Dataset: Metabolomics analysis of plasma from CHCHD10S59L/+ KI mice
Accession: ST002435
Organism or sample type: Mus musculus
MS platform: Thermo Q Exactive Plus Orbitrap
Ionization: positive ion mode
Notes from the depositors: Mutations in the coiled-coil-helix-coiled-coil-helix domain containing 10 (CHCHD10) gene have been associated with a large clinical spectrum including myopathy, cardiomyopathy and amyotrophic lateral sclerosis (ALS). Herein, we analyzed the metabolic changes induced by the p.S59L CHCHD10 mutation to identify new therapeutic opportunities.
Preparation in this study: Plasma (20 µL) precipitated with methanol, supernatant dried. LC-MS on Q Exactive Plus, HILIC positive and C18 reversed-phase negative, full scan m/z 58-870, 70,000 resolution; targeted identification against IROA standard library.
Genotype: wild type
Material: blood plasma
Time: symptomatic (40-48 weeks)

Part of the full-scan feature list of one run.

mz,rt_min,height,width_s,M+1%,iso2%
228.108,2.35,9.5e5,6,-,-
150.055,2.35,5.9e5,6,-,-
200.140,2.35,3.7e6,4,14,-
210.098,2.35,2.4e6,5,9,18
205.083,2.35,2.1e6,5,10,-
226.144,2.35,1.6e6,5,12,-
301.119,2.35,1.3e6,5,28,-
212.056,2.35,1.2e6,4,-,-
268.105,2.35,1.1e6,3,-,-
183.066,2.35,8.8e5,6,-,-
340.188,2.35,8.3e5,5,-,-
357.213,2.35,7.8e5,3,-,-
70.066,2.35,7.2e5,5,-,-
230.067,2.35,6.3e5,3,-,-
137.060,2.35,5.4e5,6,-,-
184.134,2.35,5.4e5,5,-,-
105.071,2.36,3.1e6,5,8,-
207.102,2.36,3.1e6,5,16,-
170.045,2.36,3.0e6,4,7,-
169.123,2.36,2.8e6,5,-,-
197.118,2.36,2.7e6,5,-,-
230.139,2.36,2.2e6,5,13,-
188.056,2.36,2.2e6,3,-,-
142.050,2.36,2.1e6,4,-,-
161.097,2.36,1.7e6,5,14,-
224.129,2.36,1.5e6,6,13,-
183.113,2.36,1.3e6,5,-,-
123.117,2.36,1.2e6,5,-,-
191.107,2.36,1.2e6,5,15,-
165.055,2.36,9.2e5,7,-,-
91.055,2.36,7.0e5,5,-,-
182.082,2.36,6.9e5,5,-,-
81.071,2.36,6.5e5,6,-,-
119.086,2.36,5.5e5,6,-,-
123.081,2.36,5.2e5,5,-,-
189.092,2.36,5.1e5,5,-,-
139.051,2.36,2.9e6,6,-,-
154.123,2.36,2.8e6,6,12,-
107.086,2.36,1.9e6,5,15,-
241.083,2.36,1.9e6,4,-,-
118.066,2.36,1.6e6,6,-,-
215.128,2.36,1.5e6,6,14,-
325.250,2.36,1.0e6,3,-,-
195.077,2.36,9.4e5,4,-,-
301.140,2.36,8.8e5,3,-,-
114.056,2.36,8.7e5,6,-,-
616.179,2.36,8.4e5,9,32,-
225.160,2.36,6.4e5,5,-,-
259.166,2.36,5.8e5,3,-,-
230.103,2.36,5.7e5,4,-,-
214.156,2.36,3.7e6,6,13,-
219.077,2.36,3.1e6,3,-,-
166.073,2.36,2.9e6,7,6,-
264.109,2.36,2.9e6,4,-,-
237.088,2.36,2.6e6,4,16,-
298.116,2.36,2.5e6,6,16,-
229.119,2.36,2.4e6,5,11,-
240.171,2.36,2.1e6,6,13,-
152.057,2.36,2.1e6,4,-,-
257.114,2.36,1.5e6,7,-,-
416.112,2.36,1.3e6,6,23,31
232.119,2.36,1.2e6,7,-,-
347.125,2.36,1.2e6,5,18,-
295.166,2.36,9.7e5,5,21,-
261.088,2.36,9.2e5,10,-,-
279.099,2.36,8.7e5,5,-,-
214.072,2.36,8.0e5,6,-,-
258.182,2.36,7.8e5,6,-,-
234.098,2.36,7.8e5,6,-,-
315.192,2.36,7.0e5,3,-,-
299.161,2.36,6.7e5,6,-,-
67.055,2.36,5.6e5,7,-,-
255.145,2.36,5.5e5,6,-,-
350.182,2.36,5.2e5,5,-,-
208.134,2.36,5.1e5,6,-,-
391.209,2.36,5.1e5,3,-,-
269.089,2.37,1.1e6,5,-,-
246.098,2.38,8.4e5,7,-,-
247.076,2.40,5.4e5,9,-,-
297.146,2.41,5.3e5,6,-,-
271.166,2.42,9.2e5,9,15,-
233.983,2.42,5.1e5,30,-,-
226.039,2.42,1.5e6,7,-,-
208.028,2.43,1.0e6,7,-,-
134.045,2.45,1.4e6,5,-,-
88.040,2.45,5.1e5,5,-,-
158.045,2.45,1.2e6,5,-,-
176.056,2.45,1.9e6,5,8,-
199.101,2.52,1.1e6,13,23,-
109.029,2.52,1.0e6,17,-,-
331.133,2.52,8.0e5,9,-,-
81.034,2.52,5.6e5,21,-,-
172.957,2.53,6.2e5,8,-,-
127.039,2.54,2.5e6,14,-,-
97.029,2.54,3.1e6,16,6,-
163.060,2.54,2.6e6,20,-,-
294.156,2.54,2.4e6,20,-,-
294.004,2.54,1.1e6,15,-,-
271.093,2.55,2.4e6,10,-,-
428.122,2.56,6.0e5,15,-,-
